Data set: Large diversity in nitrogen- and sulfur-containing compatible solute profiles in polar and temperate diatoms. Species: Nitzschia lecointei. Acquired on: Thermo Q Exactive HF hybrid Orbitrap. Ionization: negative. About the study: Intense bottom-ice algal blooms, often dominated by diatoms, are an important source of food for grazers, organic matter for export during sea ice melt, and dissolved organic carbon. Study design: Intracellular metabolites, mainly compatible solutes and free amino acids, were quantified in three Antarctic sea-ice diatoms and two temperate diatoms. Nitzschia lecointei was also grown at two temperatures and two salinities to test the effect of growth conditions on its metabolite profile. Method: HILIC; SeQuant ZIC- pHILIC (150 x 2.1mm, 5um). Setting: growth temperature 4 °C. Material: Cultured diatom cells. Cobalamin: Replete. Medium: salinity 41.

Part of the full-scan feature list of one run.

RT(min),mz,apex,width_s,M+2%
6.36,65.013,2.3e5,9,-
6.38,473.862,2.1e5,34,-
6.39,158.844,4.0e5,37,-
6.39,180.826,3.6e5,50,-
6.39,133.051,1.5e5,8,-
6.39,134.035,1.5e5,17,-
6.39,114.019,1.2e5,15,-
6.42,252.884,1.1e5,13,-
6.42,115.039,9.6e4,8,-
6.42,304.681,8.8e4,5,-
6.44,160.842,7.1e5,46,-
6.44,96.984,9.0e4,8,-
6.45,86.024,3.4e5,8,-
6.45,311.169,1.9e5,30,-
6.45,459.866,1.7e5,40,-
6.45,135.030,1.6e5,21,-
6.45,64.000,1.4e5,13,-
6.47,61.027,3.0e5,16,-
6.47,455.869,1.9e5,23,-
6.48,178.847,1.3e5,19,-
6.48,160.061,1.2e5,8,-
6.50,182.824,7.1e5,50,-
6.50,162.840,3.9e5,44,-
6.50,184.822,3.6e5,51,-
6.50,221.896,2.3e5,47,-
6.52,205.901,3.9e5,36,-
6.52,80.929,1.1e5,7,-
6.53,301.683,7.5e5,78,-
6.53,114.935,5.4e5,18,-
6.53,223.894,1.3e5,23,-
6.55,82.029,2.9e5,16,-
6.55,264.737,2.2e5,23,-
6.55,262.739,2.1e5,34,-
6.58,213.074,2.1e5,11,-
6.58,60.974,1.4e5,17,-
6.59,203.903,2.1e5,45,-
6.63,75.008,3.3e5,65,-
6.63,219.898,1.4e5,15,-
6.64,87.044,1.9e5,58,-
6.64,475.861,1.3e5,18,-
6.64,348.878,1.2e5,7,-
6.66,214.080,2.3e5,44,-
6.66,227.463,2.1e5,44,-
6.66,91.021,1.5e5,11,-
6.66,346.880,1.1e5,11,-
6.69,207.899,2.5e5,43,-
6.69,101.060,1.6e5,28,-
6.69,88.003,1.2e5,16,-
6.70,61.027,2.5e5,18,-
6.73,130.040,5.1e5,7,-
6.73,121.051,3.9e5,9,-
6.73,131.035,3.8e5,11,-
6.73,148.051,2.7e5,8,-
6.73,134.035,2.5e5,13,-
6.73,150.066,2.2e5,7,-
6.73,118.040,2.0e5,8,-
6.75,179.844,2.2e5,30,-
6.75,121.028,1.9e5,28,-
6.75,114.019,1.3e5,8,-
6.77,95.024,1.7e5,16,-
6.77,112.998,1.5e5,15,-
6.77,124.050,1.5e5,7,-
6.77,164.035,9.0e4,7,-
6.78,60.957,3.0e5,43,-
6.78,169.849,2.2e5,40,-
6.78,224.763,2.0e5,16,-
6.78,392.820,1.5e5,5,-
6.78,258.908,1.4e5,9,-
6.78,304.680,1.1e5,14,-
6.81,61.018,5.4e5,6,-
6.81,160.061,1.5e5,5,-
6.83,145.051,3.6e5,11,-
6.83,110.035,2.3e5,9,-
6.84,60.974,1.9e5,8,-
6.88,227.465,1.9e5,9,-
6.88,96.008,1.3e5,19,-
6.88,100.985,1.2e5,7,-
6.89,256.910,1.7e5,19,-
6.89,61.009,1.5e5,11,-
6.91,222.765,3.2e5,13,-
6.92,176.983,2.9e5,22,-
6.92,181.842,1.9e5,72,-
6.94,114.935,5.9e5,45,-
6.94,60.979,2.2e5,20,-
6.97,61.115,6.8e5,63,-
6.97,136.990,6.4e5,22,-
6.97,60.869,5.5e5,9,-
6.97,311.169,1.7e5,23,-
6.97,84.008,1.5e5,32,-
6.97,178.848,1.3e5,8,-
6.97,302.683,1.1e5,13,-
6.98,61.036,3.4e5,36,-
6.98,227.462,2.1e5,12,-
6.98,141.001,1.5e5,117,-
7.00,79.956,6.3e5,14,-
7.00,227.201,1.3e5,13,-
7.02,92.024,5.6e5,5,-
7.02,82.029,4.7e5,12,-
7.02,68.013,4.6e5,11,-
7.02,150.066,3.1e5,4,-
7.02,131.035,3.0e5,4,-
7.02,122.035,2.8e5,5,-
7.02,313.007,1.8e5,21,-
7.02,167.851,1.6e5,25,-
7.02,96.008,1.6e5,8,-
7.02,114.019,1.2e5,26,-
7.03,60.947,4.4e5,11,-
7.05,60.869,4.6e5,6,-
7.06,332.994,5.8e5,52,-
7.08,61.003,4.4e5,13,-
7.08,61.017,4.2e5,6,-
7.08,61.006,1.7e5,6,-
7.08,154.966,1.3e5,5,-
7.11,92.024,6.6e5,6,-
7.11,60.869,5.0e5,11,-
7.11,134.035,4.6e5,9,-
7.11,81.045,3.2e5,12,-
7.11,123.055,3.1e5,20,-
7.11,86.024,2.9e5,13,-
7.11,111.055,2.2e5,5,-
7.12,145.051,7.2e5,7,-
7.12,120.056,6.4e5,7,-
7.12,130.040,5.4e5,8,-
7.12,136.051,2.9e5,10,-
7.12,60.957,2.5e5,20,-
7.12,312.015,1.3e5,20,-
7.14,61.017,6.9e5,7,-
7.14,87.044,1.8e5,9,-
7.14,346.872,1.1e5,13,-
7.15,61.027,2.5e5,8,-
7.15,115.039,1.2e5,16,-
7.15,101.060,1.2e5,42,-
7.17,105.045,5.6e5,7,-
7.17,121.051,4.8e5,9,-
7.17,157.051,4.1e5,7,-
7.19,257.734,2.7e5,16,-
7.22,255.736,1.5e5,9,-
7.22,254.882,9.8e4,7,-
7.23,227.461,2.2e5,7,-
7.25,259.732,2.9e5,14,-
7.26,215.781,1.6e5,27,-
7.26,205.901,1.3e5,19,-
7.26,261.729,1.2e5,10,-
7.28,213.073,1.9e5,7,-
7.28,89.023,1.7e5,19,-
7.28,171.067,1.2e5,6,-
7.29,178.815,2.3e5,23,-
7.29,121.028,1.7e5,58,-
7.31,162.840,2.2e5,20,-
7.31,96.984,8.3e4,6,-
7.33,107.035,6.7e5,7,-
7.33,132.056,5.5e5,6,-
7.33,145.051,3.6e5,7,-
7.33,213.784,2.6e5,12,-
7.33,96.008,1.3e5,13,-
7.34,101.023,1.2e5,23,-
7.36,60.869,4.7e5,25,-
7.36,84.008,1.4e5,70,-
7.36,91.021,1.2e5,33,-
7.36,161.045,1.1e5,5,-
7.37,61.001,7.5e5,7,-
7.37,160.061,2.5e5,40,-
7.37,180.812,1.0e5,14,-
7.39,61.005,2.6e5,18,-
7.39,132.899,1.3e5,87,-
7.39,176.817,1.1e5,32,-
7.40,61.017,4.2e5,14,-
7.40,137.940,2.2e5,8,-
7.40,151.062,1.7e5,43,-
7.40,221.896,1.3e5,19,-
7.40,211.786,1.2e5,23,-
7.43,196.028,3.7e5,34,-
7.43,61.027,2.4e5,31,-
7.45,160.842,4.1e5,19,-
7.45,182.824,1.6e5,22,-
7.45,180.826,1.1e5,14,-
7.45,184.822,9.7e4,12,-
7.46,158.844,2.3e5,16,-
7.46,61.036,1.7e5,21,-
7.46,199.170,1.3e5,28,-
7.48,258.908,2.7e5,27,-
7.48,214.080,2.1e5,32,-
7.48,152.995,9.9e4,17,-
7.48,157.012,6.5e4,6,-
7.50,135.894,2.7e5,67,-
7.50,138.874,1.4e5,21,-
7.50,311.169,1.0e5,25,-
7.51,61.001,7.2e5,13,-
7.51,170.832,1.3e5,12,-
7.51,137.891,1.1e5,11,-
7.51,336.021,7.5e4,9,-
7.53,214.957,1.1e5,31,-
7.53,155.037,1.0e5,9,-
7.54,312.015,1.2e5,6,-
7.56,65.013,5.8e5,8,-
7.56,163.062,3.4e5,6,-
7.56,66.009,2.9e5,8,-
7.56,148.051,2.6e5,9,-
7.56,110.035,2.5e5,10,-
7.56,99.019,2.3e5,12,-
7.56,95.024,1.9e5,10,-
7.56,81.045,1.9e5,13,-
7.56,212.948,8.6e4,13,-
7.56,366.091,6.9e4,5,-
7.57,91.029,5.3e5,8,-
7.57,82.040,4.5e5,7,-
7.57,82.029,3.6e5,7,-
7.57,68.013,3.4e5,8,-
7.57,136.051,2.9e5,10,-
7.57,122.035,2.2e5,14,-
7.57,111.055,1.6e5,14,-
7.57,107.024,1.4e5,9,-
7.57,125.035,1.4e5,10,-
7.57,323.150,1.3e5,14,-
7.57,137.940,1.2e5,4,-
7.57,96.008,1.1e5,20,-
7.57,144.056,1.1e5,12,-
7.57,108.056,9.0e4,10,-
7.57,154.966,8.3e4,10,-
7.59,256.910,2.8e5,17,-
7.60,256.094,3.0e5,23,-
7.60,430.086,1.7e5,9,-
7.62,167.836,4.5e5,48,-
7.62,65.997,2.2e5,25,-
7.62,185.022,2.1e5,5,-
7.62,175.062,1.7e5,22,-
7.62,439.053,1.1e5,97,-
7.62,137.035,8.4e4,7,-
7.63,352.008,1.4e5,12,-
7.63,136.877,1.3e5,21,-
7.63,141.001,1.0e5,11,-
7.65,136.891,6.2e5,73,-
7.65,114.935,2.7e5,19,-
7.65,195.998,1.5e5,35,-
7.66,354.005,1.6e5,11,-
7.66,197.996,1.5e5,23,-
7.67,96.976,1.9e5,6,-
7.67,129.038,9.5e4,43,-
7.67,146.024,7.3e4,9,-
7.69,132.867,6.4e5,39,-
7.69,154.505,6.7e4,9,-
7.71,429.094,2.5e5,11,-
7.71,136.862,2.3e5,98,-
7.72,60.957,1.7e5,11,-
7.72,155.102,7.0e4,7,-
7.74,133.051,3.6e5,7,-
7.74,157.051,2.8e5,10,-
7.74,177.078,1.4e5,11,-
7.75,131.083,1.7e5,14,-
7.75,119.060,8.4e4,4,-
7.77,145.051,5.1e5,5,-
7.77,130.040,4.9e5,8,-
7.77,120.056,4.4e5,5,-
7.77,131.035,4.2e5,6,-
7.77,171.067,3.9e5,4,-
7.77,121.051,3.7e5,7,-
7.77,134.035,3.2e5,5,-
7.77,105.045,3.2e5,4,-
7.77,159.067,2.6e5,10,-
7.77,173.082,2.1e5,8,-
7.77,198.078,2.0e5,6,-
7.77,186.078,1.9e5,22,-
7.77,150.067,1.9e5,21,-
7.77,162.067,1.6e5,12,-
7.77,189.078,1.3e5,17,-
7.77,116.024,1.0e5,5,-
7.77,121.040,1.0e5,5,-
7.77,108.019,8.6e4,7,-
7.78,109.040,6.9e5,5,-
7.78,92.024,4.9e5,4,-
7.78,82.040,3.9e5,4,-
7.78,124.051,2.0e5,7,-
7.78,147.067,1.9e5,30,-
7.78,107.024,1.8e5,10,-
7.78,114.019,1.7e5,13,-
7.78,125.035,1.3e5,29,-
7.78,227.459,1.3e5,37,-
7.78,96.056,1.3e5,9,-
7.78,111.019,1.1e5,42,-
7.78,115.039,9.9e4,38,-
7.78,152.986,8.1e4,10,-
7.79,108.056,7.2e4,11,-
7.81,137.940,9.2e4,20,-
7.81,100.039,6.9e4,13,-
7.82,171.831,2.6e5,49,-
7.84,91.021,8.0e4,9,-
7.87,96.984,7.7e4,11,-
7.88,169.833,5.4e5,48,-
7.88,118.040,3.3e5,20,-
7.88,146.045,1.2e5,36,-
7.88,61.005,9.6e4,10,-
7.90,60.947,2.2e5,16,-
7.90,61.036,1.7e5,43,-
7.90,325.185,5.9e4,8,-
7.91,137.035,9.8e4,11,-
7.93,61.001,6.7e5,40,-
7.93,96.008,7.9e4,11,-
7.93,116.050,4.9e4,5,-
7.94,110.035,1.8e5,11,-
7.94,161.045,1.2e5,25,-
7.94,108.019,8.7e4,16,-
7.96,114.935,2.7e5,30,-
7.96,164.035,1.9e5,51,-
7.99,165.019,2.5e5,55,-
7.99,257.939,1.1e5,20,-
8.00,60.983,3.8e5,9,-
8.00,105.018,7.1e4,11,-
8.00,227.202,5.5e4,7,-
8.03,101.023,1.1e5,35,-
8.05,215.129,1.1e5,17,-
8.05,311.169,6.7e4,10,-
8.06,272.081,2.6e5,12,-
8.06,188.093,1.5e5,23,-
8.06,87.044,1.2e5,24,-
8.06,187.097,1.1e5,30,-
8.07,158.000,2.4e5,81,-
8.07,147.029,6.5e4,7,-
8.10,132.867,7.3e5,39,-
8.10,88.987,1.6e5,38,-
8.10,74.024,9.5e4,12,-
8.10,143.107,7.3e4,55,-
8.12,154.505,1.2e5,20,-
8.12,171.139,8.0e4,9,-
8.12,173.046,7.2e4,15,-
8.13,60.983,5.3e5,12,-
8.13,90.009,1.1e5,12,-
8.13,81.045,1.1e5,7,-
8.13,173.082,7.2e4,6,-
8.15,134.864,4.4e5,141,-
8.15,332.994,1.9e5,14,-
8.15,154.965,1.6e5,68,-
8.15,152.986,1.2e5,18,-
8.15,138.066,7.7e4,10,-
8.15,309.050,7.0e4,12,-
8.16,151.025,1.3e5,23,-
8.16,92.049,1.3e5,15,-
8.16,123.055,1.1e5,14,-
8.16,96.008,8.7e4,22,-
8.16,73.028,8.2e4,19,-
8.16,138.874,7.9e4,12,-
8.16,60.974,7.6e4,7,-
8.18,212.960,3.2e5,26,-
8.18,248.054,1.9e5,100,-
8.18,155.500,1.3e5,24,-
8.18,169.098,1.2e5,17,-
8.18,311.169,7.8e4,9,-
8.18,61.037,7.7e4,7,-
8.20,60.983,4.7e5,5,-
8.20,311.012,3.6e5,17,-
8.20,210.931,2.1e5,11,-
8.20,214.957,1.6e5,15,-
8.20,154.505,1.5e5,5,-
8.20,159.001,8.5e4,18,-
8.21,439.071,1.5e5,106,-
8.21,170.832,1.1e5,22,-
8.21,179.034,9.5e4,20,-
8.23,208.934,5.4e5,10,-
8.23,154.899,1.2e5,16,-
8.23,155.102,8.1e4,12,-
8.23,141.001,7.9e4,8,-
8.23,239.059,7.7e4,19,-
8.23,168.836,7.7e4,16,-
8.24,61.027,1.3e5,27,-
8.24,258.976,7.3e4,12,-
8.27,60.983,5.3e5,6,-
8.27,60.967,4.2e5,9,-
8.27,61.017,3.4e5,8,-
8.27,286.912,1.6e5,8,-
8.27,61.006,1.3e5,17,-
8.27,155.910,1.0e5,36,-
8.27,116.024,9.1e4,6,-
8.27,137.940,7.1e4,39,-
8.27,91.021,6.4e4,5,-
8.29,173.083,1.1e5,3,-
8.29,224.972,9.4e4,29,-
8.29,146.072,8.9e4,12,-
8.29,137.891,7.4e4,41,-
8.29,284.268,7.4e4,34,-
8.30,101.023,5.4e4,6,-
8.32,61.001,3.7e5,6,-
8.32,81.045,9.5e4,26,-
8.32,171.139,6.2e4,15,-
8.33,256.237,8.7e4,16,-
8.35,130.888,7.3e5,20,-
8.35,246.057,4.2e5,121,-
8.35,108.901,9.2e4,16,-
8.35,368.958,6.5e4,46,-
8.36,325.185,7.6e4,4,-
8.36,115.039,6.3e4,15,-
8.38,60.983,4.7e5,6,-
8.38,154.087,4.8e4,9,-
8.39,93.008,7.2e4,7,-
8.41,112.998,1.3e5,50,-
8.41,214.081,9.4e4,12,-
8.41,191.019,8.3e4,11,-
8.44,87.044,8.8e4,18,-
8.44,148.952,5.8e4,31,-
8.46,101.060,7.6e4,52,-
8.46,92.959,5.8e4,10,-
8.47,196.065,1.8e5,62,-
